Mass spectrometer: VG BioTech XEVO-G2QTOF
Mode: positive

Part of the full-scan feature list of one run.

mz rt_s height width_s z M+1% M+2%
145.958 804 1.5e2 7 - - -
96.961 805 2.5e2 11 - - -
164.946 805 1.1e2 6 - - -
140.997 806 1.6e2 4 - - -
202.951 807 2.3e2 4 - - -
187.957 807 1.2e2 2 - - -
156.971 808 3.1e2 2 - - -
89.507 808 2.4e2 4 - - -
149.930 808 1.2e2 3 - - -
148.977 808 1.2e2 7 - - -
145.927 808 2.4e2 5 - - -
117.937 808 2.1e2 7 - - -
172.979 808 1.2e2 8 - - -
136.951 808 1.2e2 3 - - -
154.993 809 1.6e2 4 - - -
169.963 809 1.5e2 10 - - -
158.005 809 1.3e2 3 - - -
241.885 809 2.0e2 4 - - -
161.970 810 1.6e2 4 - - -
154.970 810 1.7e2 3 - - -
187.962 810 1.5e2 2 - - -
131.930 810 1.6e2 2 - - -
112.017 810 1.3e2 2 - - -
98.512 810 1.1e2 2 - - -
258.882 811 2.6e2 4 - - -
193.928 811 2.1e2 3 - - -
169.976 811 1.7e2 2 - - -
117.933 811 3.4e2 3 - - -
154.989 811 1.6e2 8 - - -
111.019 811 1.6e2 4 - - -
199.986 812 2.3e2 6 - - -
148.973 812 1.2e2 1 - - -
128.971 812 1.4e2 4 - - -
276.894 812 1.3e2 4 - - -
131.971 812 1.2e2 4 - - -
258.887 812 2.8e2 6 - - -
180.990 812 1.4e2 8 - - -
199.994 812 1.2e2 5 - - -
171.996 814 2.6e2 4 - - -
145.952 814 2.5e2 7 - - -
146.941 814 1.6e2 5 - - -
182.957 814 1.3e2 7 - - -
182.961 815 2.2e2 6 - - -
156.968 815 1.9e2 6 - - -
223.063 815 1.2e2 4 - - -
164.946 815 1.2e2 5 - - -
287.891 815 1.1e2 4 - - -
241.881 815 2.2e2 3 - - -
263.870 815 1.4e2 4 - - -
142.957 816 3.4e2 7 - - -
171.992 816 1.8e2 2 - - -
145.956 816 1.6e2 6 - - -
235.873 816 1.6e2 1 - - -
140.998 816 1.4e2 3 - - -
186.982 817 2.0e2 4 - - -
156.967 817 2.4e2 2 - - -
304.886 817 1.3e2 1 - - -
114.971 817 1.2e2 2 - - -
184.962 817 1.3e2 3 - - -
187.963 818 1.8e2 3 - - -
154.968 818 2.2e2 10 - - -
140.994 818 1.2e2 3 - - -
235.868 818 1.1e2 2 - - -
184.989 819 4.0e2 2 - - -
145.931 819 2.4e2 9 - - -
154.963 819 2.1e2 3 - - -
171.989 819 2.0e2 2 - - -
96.963 819 2.7e2 5 - - -
182.965 819 1.6e2 2 - - -
146.937 820 2.5e2 3 - - -
133.951 820 1.2e2 2 - - -
171.993 820 2.0e2 6 - - -
145.952 820 1.9e2 4 - - -
154.994 820 1.2e2 2 - - -
182.961 821 2.2e2 3 - - -
163.946 821 2.1e2 4 - - -
171.997 821 1.5e2 5 - - -
186.977 821 1.5e2 5 - - -
147.932 821 1.4e2 2 - - -
202.954 821 1.2e2 4 - - -
107.950 823 4.0e2 6 - - -
100.934 823 1.2e2 5 - - -
145.928 823 2.2e2 11 - - -
154.964 823 1.8e2 4 - - -
187.959 824 1.6e2 4 - - -
161.972 824 1.6e2 4 - - -
258.895 824 1.2e2 6 - - -
126.974 824 1.2e2 4 - - -
142.956 825 2.5e2 3 - - -
186.986 825 1.2e2 3 - - -
97.967 825 3.5e2 3 - - -
100.931 825 1.9e2 4 - - -
161.968 826 2.5e2 4 - - -
154.988 826 1.6e2 2 - - -
125.985 826 1.1e2 4 - - -
149.928 826 1.1e2 2 - - -
184.992 827 1.9e2 2 - - -
114.972 827 1.6e2 2 - - -
258.884 827 2.0e2 7 - - -
147.932 828 1.9e2 2 - - -
